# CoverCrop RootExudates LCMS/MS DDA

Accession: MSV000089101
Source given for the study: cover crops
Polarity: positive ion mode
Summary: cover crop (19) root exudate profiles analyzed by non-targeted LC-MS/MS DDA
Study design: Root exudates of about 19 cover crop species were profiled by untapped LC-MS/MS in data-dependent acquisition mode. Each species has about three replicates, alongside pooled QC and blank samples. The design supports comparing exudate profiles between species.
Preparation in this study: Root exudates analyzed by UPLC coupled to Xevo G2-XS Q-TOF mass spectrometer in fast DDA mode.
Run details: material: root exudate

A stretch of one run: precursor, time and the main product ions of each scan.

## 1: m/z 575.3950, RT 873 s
88.073 63
219.058 49
283.126 76
301.088 41
309.309 37
322.100 39
391.824 100
406.026 43
506.358 41

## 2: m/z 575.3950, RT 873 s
251.030 25
296.214 100
450.197 33
453.837 31
535.249 23

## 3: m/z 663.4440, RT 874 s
142.956 33
283.268 27
399.395 42
439.208 30
479.399 29
495.279 65
551.337 70
582.394 83
582.940 27
599.362 36
607.369 35
607.396 100

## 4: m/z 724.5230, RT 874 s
74.094 50
108.089 100
169.195 64
243.173 67
371.221 53
393.170 53
431.285 72
642.990 69
665.484 56
683.498 75
685.406 50
685.438 67

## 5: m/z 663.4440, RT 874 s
223.239 22
311.319 21
395.194 22
408.886 22
449.292 20
480.984 26
551.319 34
551.337 100
552.324 28
579.523 26
581.954 22
596.268 43
607.399 56
657.979 21

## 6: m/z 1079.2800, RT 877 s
391.922 21
764.291 55
775.520 18
813.971 72
900.930 43
974.361 28
1068.524 100

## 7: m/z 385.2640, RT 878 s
135.080 33
179.069 100
257.156 33

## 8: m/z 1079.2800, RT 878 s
372.113 100
593.023 91
722.542 72
860.060 69
941.018 94
978.987 59
1035.807 62

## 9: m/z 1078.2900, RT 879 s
271.158 37
283.049 53
431.091 43
626.780 55
743.506 37
774.790 67
851.538 49
868.353 100
898.901 47
951.695 49
1063.564 39
1064.982 37

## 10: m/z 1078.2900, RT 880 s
371.113 8
375.091 10
449.120 12
502.689 16
504.279 11
508.121 8
607.406 9
805.572 8
863.869 10
946.956 11
995.885 8
1078.303 100

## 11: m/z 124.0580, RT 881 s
67.017 12
80.050 18
83.063 100
84.065 11
107.060 63
108.056 21
108.069 20

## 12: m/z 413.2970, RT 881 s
83.085 75
179.034 100
288.143 79
377.319 83

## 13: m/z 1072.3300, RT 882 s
281.045 11
281.055 12
355.068 31
356.067 6
356.082 9
371.104 100
372.100 15
372.117 14
429.098 24
430.092 8
445.123 35
503.109 18
519.153 21
578.154 6

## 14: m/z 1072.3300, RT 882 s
149.044 14
224.067 11
282.060 8
341.026 8
355.075 49
371.103 100
371.120 19
372.099 29
429.092 25
445.121 42
445.146 7
446.109 12
503.099 9
520.126 7

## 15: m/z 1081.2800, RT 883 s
311.072 11
394.192 10
425.812 49
537.057 10
814.746 17
826.185 12
1060.662 18
1081.291 100

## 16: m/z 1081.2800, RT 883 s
513.138 4
937.927 4
1081.272 100

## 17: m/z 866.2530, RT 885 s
563.906 8
580.639 8
589.454 7
679.442 5
776.516 9
799.660 6
806.572 6
807.490 6
862.482 7
866.255 100

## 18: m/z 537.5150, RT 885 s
273.831 3
277.198 4
281.300 63
282.279 100
283.284 15
294.077 4
299.278 4
299.309 33
300.319 4
327.344 6
368.934 4
403.212 11
420.242 5
455.983 3

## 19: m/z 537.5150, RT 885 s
146.106 3
233.109 2
271.275 7
281.256 3
281.287 7
281.297 25
281.316 7
282.283 100
283.267 5
283.285 11
299.313 26
300.311 6
309.277 2
511.294 3

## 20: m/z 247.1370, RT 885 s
62.989 2
107.060 7
124.087 100
124.094 22
125.089 2
125.100 3
141.011 3
148.088 29
148.939 2
149.100 5
163.098 2
165.112 3
207.037 3
233.169 3

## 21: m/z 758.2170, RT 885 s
221.087 32
281.050 100
281.059 35
282.056 21
341.036 12
355.057 15
355.071 11
415.031 13
422.725 12
429.082 13
429.100 11
430.100 35
503.104 41
758.216 32

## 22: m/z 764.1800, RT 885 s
259.161 6
282.061 9
342.943 9
449.191 7
567.796 6
570.868 8
688.454 7
701.603 6
709.955 8
714.467 7
721.009 12
764.183 100

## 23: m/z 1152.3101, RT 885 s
432.081 75
607.124 71
615.993 64
734.600 100
783.866 71

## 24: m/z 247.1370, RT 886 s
61.924 4
83.059 5
107.060 11
107.085 6
124.087 100
125.064 5
131.089 4
141.012 14
148.092 24
165.124 9
171.035 4
201.046 10
207.042 21
231.072 5

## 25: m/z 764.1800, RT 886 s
282.064 11
328.155 17
369.349 11
371.979 10
525.417 21
547.342 12
550.874 20
563.281 14
584.442 10
610.298 12
703.118 17
706.001 11
718.535 12
764.174 100

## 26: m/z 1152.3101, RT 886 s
374.090 15
755.251 22
803.004 20
900.603 15
1152.317 100

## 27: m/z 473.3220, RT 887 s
190.014 81
191.018 44
273.117 100
275.126 66
415.040 44
446.251 95

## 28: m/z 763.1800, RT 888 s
210.129 9
274.195 7
281.058 8
405.909 8
424.838 9
453.278 7
508.115 13
551.417 13
618.520 8
620.384 19
665.504 9
731.492 10
738.511 9
763.178 100

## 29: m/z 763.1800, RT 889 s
115.079 12
117.099 15
281.052 16
283.059 13
291.224 24
299.081 7
344.031 16
345.021 7
360.071 7
467.309 7
628.412 8
676.464 12
760.828 9
763.172 100

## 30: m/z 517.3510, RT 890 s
197.079 88
247.042 92
291.081 69
359.108 69
387.073 96
481.321 100

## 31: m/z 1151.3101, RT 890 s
225.063 38
300.085 43
356.077 47
358.067 100
431.086 74
445.126 79
506.131 38
663.788 45
918.651 43
924.614 49

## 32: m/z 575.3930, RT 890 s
113.093 67
192.060 67
263.130 56
268.058 50
295.249 58
313.281 58
347.159 100
386.224 53
432.949 69
494.216 72
513.327 56
530.299 50

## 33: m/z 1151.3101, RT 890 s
222.078 42
349.159 41
371.096 81
447.134 53
474.238 42
742.079 41
789.623 46
831.722 68
905.815 41
1070.971 100
1100.312 83
1116.264 41
1123.430 39
1136.227 42

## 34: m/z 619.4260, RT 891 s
197.123 20
277.175 24
304.211 24
397.060 18
446.274 100
462.172 22
534.360 23
538.957 21
601.619 18
602.592 25

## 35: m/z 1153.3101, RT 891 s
100.113 62
223.062 75
374.090 62
572.946 75
619.307 72
717.720 72
790.523 66
863.560 59
899.760 59
954.872 88
1068.875 100
1092.302 59
1118.285 91
1138.680 94

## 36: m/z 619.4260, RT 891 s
123.122 57
184.074 66
321.244 51
352.960 57
460.984 94
519.236 63
536.967 57
559.392 83
564.310 57
574.199 100
601.572 51

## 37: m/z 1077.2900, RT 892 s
186.122 35
355.069 100
355.092 52
358.060 37
374.115 40
381.267 38
447.138 33
523.140 52
580.122 45
621.742 37
662.395 33
795.707 40
944.044 35
993.079 37

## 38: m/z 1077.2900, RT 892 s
208.031 43
283.062 52
341.373 100
360.066 57
373.091 48
427.197 57
448.127 48
449.109 45
507.115 57
685.687 69
726.898 48
866.579 98
1033.810 55
1049.720 62

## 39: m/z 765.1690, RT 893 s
181.123 100
209.032 39
274.206 39
281.058 45
295.033 37
349.199 41
355.144 39
400.333 67
411.258 53
583.228 57
598.322 41
643.946 45
675.673 43
757.517 41

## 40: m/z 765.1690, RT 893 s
143.080 4
175.132 3
203.014 2
213.048 3
221.232 2
225.055 3
284.028 3
345.016 3
387.124 2
387.919 3
592.839 5
622.418 2
697.664 2
765.177 100

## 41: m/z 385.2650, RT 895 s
143.032 86
208.067 71
257.141 75
288.128 86
304.078 100
367.153 68

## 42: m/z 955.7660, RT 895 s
60.081 4
297.114 5
358.078 11
405.211 4
446.267 3
504.101 6
883.941 3
955.762 100

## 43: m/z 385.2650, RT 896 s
107.962 44
108.089 28
123.048 91
125.097 28
137.060 100
251.160 28
345.225 28

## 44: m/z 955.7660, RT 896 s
253.147 3
283.048 3
337.232 3
483.310 3
657.513 3
663.473 11
787.461 3
809.052 6
871.701 5
871.775 3
874.997 2
913.657 3
955.764 100

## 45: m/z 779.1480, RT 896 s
328.968 7
369.396 4
453.294 6
632.593 11
654.918 20
697.978 6
762.104 8
779.149 100

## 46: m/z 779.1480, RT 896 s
113.132 4
244.116 4
287.318 4
309.028 4
472.106 5
543.707 4
603.402 5
628.902 5
779.151 100

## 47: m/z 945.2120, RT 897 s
215.137 3
335.889 5
615.506 3
735.016 3
783.865 3
798.491 5
853.571 3
860.092 3
890.346 6
940.688 3
945.205 100

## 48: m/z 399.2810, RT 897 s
73.029 37
192.102 100
227.195 41
229.150 39
250.113 37
257.081 73
298.946 57
311.162 41
313.100 53
325.988 55
395.140 65

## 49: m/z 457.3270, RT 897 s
87.049 58
177.051 100
192.115 58
225.001 65
327.967 68
328.967 81
372.231 61
429.729 61

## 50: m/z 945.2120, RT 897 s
175.137 31
185.111 34
357.033 31
496.831 41
767.511 64
808.913 34
861.493 36
864.995 100
900.143 36
911.718 34

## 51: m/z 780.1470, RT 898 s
402.033 4
449.315 5
563.506 6
611.791 5
670.940 5
706.417 6
780.156 100

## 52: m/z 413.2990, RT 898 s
217.107 81
286.108 89
312.296 67
395.194 100
400.405 78

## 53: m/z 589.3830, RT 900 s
107.975 93
113.102 100
223.010 68
243.184 75
526.126 64

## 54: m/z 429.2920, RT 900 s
74.102 100
116.044 67
136.046 61
147.069 55
161.019 73
259.084 55
388.197 61
389.175 61

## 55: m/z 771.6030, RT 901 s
195.100 38
231.947 33
286.988 35
329.123 69
438.299 100
448.885 44
489.355 42
491.372 33
515.377 35
556.772 35
637.393 38

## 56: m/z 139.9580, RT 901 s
58.025 5
80.973 23
82.062 5
98.061 13
98.986 20
100.074 62
100.080 100

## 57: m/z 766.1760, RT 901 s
244.982 2
281.054 3
334.322 2
391.338 4
415.038 3
433.286 4
444.175 3
460.798 3
554.461 3
597.955 3
601.514 5
648.488 3
748.692 3
766.184 100

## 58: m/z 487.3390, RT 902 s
175.042 92
241.039 100
275.169 88
411.131 72
456.244 96

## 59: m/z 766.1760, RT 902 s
74.098 3
229.009 7
433.097 3
453.028 5
473.977 3
508.127 2
509.116 9
577.513 2
598.342 3
679.456 2
702.456 2
720.162 3
757.715 3
766.179 100

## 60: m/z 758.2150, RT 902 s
147.065 4
221.085 18
281.051 100
282.055 19
295.104 3
341.018 16
355.071 23
356.071 4
415.034 10
429.089 37
430.091 11
503.108 42
504.108 17
758.222 17

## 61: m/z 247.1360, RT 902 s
82.066 2
107.062 4
118.949 3
124.087 100
125.091 5
148.088 13
149.093 8
191.002 12
207.033 13

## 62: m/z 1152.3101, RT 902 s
351.220 2
446.114 5
504.901 3
510.106 3
805.522 3
809.835 2
817.812 3
848.867 2
877.785 4
1015.782 3
1112.949 3
1117.255 2
1145.475 2
1152.301 100

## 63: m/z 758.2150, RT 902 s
147.067 5
221.084 15
221.096 4
281.052 100
282.052 14
341.020 12
355.072 17
356.075 4
415.038 9
429.090 34
430.090 10
503.109 44
504.108 14
758.225 27

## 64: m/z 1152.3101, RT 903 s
203.041 90
395.310 69
416.044 100
674.794 90
729.514 86
913.678 66
916.443 93
1020.973 72
1111.971 69
1134.934 90
1138.913 66
1150.292 97

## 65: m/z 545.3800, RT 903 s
164.043 70
234.173 100
331.224 67
356.227 67
445.138 87
505.302 67
517.295 67
518.290 60

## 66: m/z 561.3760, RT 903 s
97.104 52
133.980 63
233.914 39
237.113 100
278.185 48
439.808 83
440.148 41
462.960 39
474.999 43
515.270 52

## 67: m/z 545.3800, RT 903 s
149.130 79
158.035 68
189.043 79
243.022 82
263.158 96
275.124 96
464.201 100
465.288 86
499.283 86
501.312 79
542.933 75

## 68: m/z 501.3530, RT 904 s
73.045 21
79.056 25
269.125 25
295.166 40
295.177 100
321.211 33
326.964 31
359.215 20
415.054 36
491.906 21
501.349 80

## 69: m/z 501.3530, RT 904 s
135.083 26
147.076 32
167.052 29
197.101 100
277.170 29
281.058 69
295.175 89
295.188 71
381.211 32
412.232 42
460.966 40
461.296 42
461.349 27
473.299 27

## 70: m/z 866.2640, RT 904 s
283.298 12
311.319 8
369.231 9
537.304 8
679.434 14
694.166 8
699.959 9
720.909 10
777.553 10
779.300 10
786.475 13
804.296 8
838.517 9
866.259 100

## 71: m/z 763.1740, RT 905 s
117.101 2
281.052 2
282.063 2
283.054 5
284.049 3
285.047 1
343.023 2
357.059 1
431.101 2
432.086 2
507.105 1
508.098 2
558.925 1
763.179 100

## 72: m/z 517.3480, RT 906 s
144.053 92
287.151 81
319.132 100
460.977 77
499.304 73

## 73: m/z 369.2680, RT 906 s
107.969 34
238.160 33
269.079 29
291.117 27
309.158 26
323.183 89
327.088 29
327.987 100
328.991 26
329.382 33

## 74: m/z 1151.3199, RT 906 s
153.058 36
345.019 34
395.181 24
401.210 23
429.093 30
447.122 27
689.856 25
922.599 47
1104.729 27
1135.439 28
1151.332 100

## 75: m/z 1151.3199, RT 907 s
282.065 6
357.064 5
447.115 7
505.116 5
848.529 5
892.476 5
920.205 9
1047.959 5
1074.599 7
1151.304 100

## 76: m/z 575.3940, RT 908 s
252.125 26
375.088 21
470.931 42
503.280 20
507.261 19
515.194 63
534.333 21
544.787 100

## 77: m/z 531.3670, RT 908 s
192.948 56
221.150 49
309.111 32
327.164 51
392.874 41
418.055 100
450.940 53
450.964 34
502.301 44
529.718 31

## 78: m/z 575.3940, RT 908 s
165.098 100
321.071 67
337.940 74
389.161 70

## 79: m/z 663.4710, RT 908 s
179.092 6
269.008 5
319.149 5
389.405 5
427.110 8
436.267 6
496.279 5
555.278 8
607.376 9
607.410 5
608.400 9
617.240 8
638.433 28
663.474 100

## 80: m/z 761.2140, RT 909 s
221.092 24
281.051 100
282.046 28
282.059 24
283.050 36
284.053 54
342.032 33
355.071 26
357.057 25
432.093 46
504.110 43
505.109 73
506.106 52
761.217 62

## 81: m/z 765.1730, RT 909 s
334.031 4
401.132 2
486.147 2
488.105 3
508.085 3
519.139 3
547.260 3
549.968 2
635.039 2
653.945 3
718.982 4
731.612 4
743.494 3
765.184 100

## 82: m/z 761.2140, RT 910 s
221.092 36
281.053 100
282.049 66
283.044 26
283.057 27
342.020 26
358.075 34
416.050 26
430.090 58
431.090 37
432.086 41
505.107 37
506.100 89
761.222 53

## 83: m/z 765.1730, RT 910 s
117.093 4
175.137 2
226.088 2
265.057 3
269.010 2
315.071 2
348.994 2
374.112 2
446.287 2
508.094 2
544.184 2
681.399 5
750.869 2
765.176 100

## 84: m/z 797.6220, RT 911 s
516.399 10
593.551 5
625.526 5
682.394 6
713.333 5
735.636 6
752.638 7
769.489 6
769.509 5
786.007 19
797.624 100

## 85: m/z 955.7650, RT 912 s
123.078 4
255.160 3
317.129 4
545.667 4
548.856 3
555.380 6
578.602 4
684.045 5
757.776 5
873.984 3
886.614 4
887.033 3
950.485 4
955.761 100

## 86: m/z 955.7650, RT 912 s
189.147 44
245.077 56
276.206 42
433.320 44
648.390 81
796.571 100
798.644 44
885.921 79
913.690 60
925.722 44

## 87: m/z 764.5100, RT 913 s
175.133 8
206.144 13
223.088 19
284.052 9
306.969 8
395.939 12
442.222 9
554.354 10
598.574 25
621.923 9
623.419 12
709.727 9
740.497 14
764.507 100

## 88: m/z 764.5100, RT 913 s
260.930 56
274.878 83
284.044 68
284.057 49
319.110 63
406.267 59
431.111 63
509.113 76
636.878 59
656.290 66
679.463 49
682.955 78
718.494 54
718.534 100

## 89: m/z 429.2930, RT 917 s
131.041 45
139.079 82
151.067 43
161.016 55
203.074 41
217.048 84
221.085 59
267.065 100
389.283 55

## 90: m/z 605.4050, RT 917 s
177.115 62
243.953 66
266.881 75
301.183 81
315.031 84
334.944 91
469.485 100
522.958 59
545.415 78
559.352 56
587.346 75

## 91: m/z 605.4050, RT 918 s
82.943 58
90.881 84
189.057 84
217.077 64
235.054 61
239.202 77
297.069 58
402.052 87
438.245 100
595.125 68
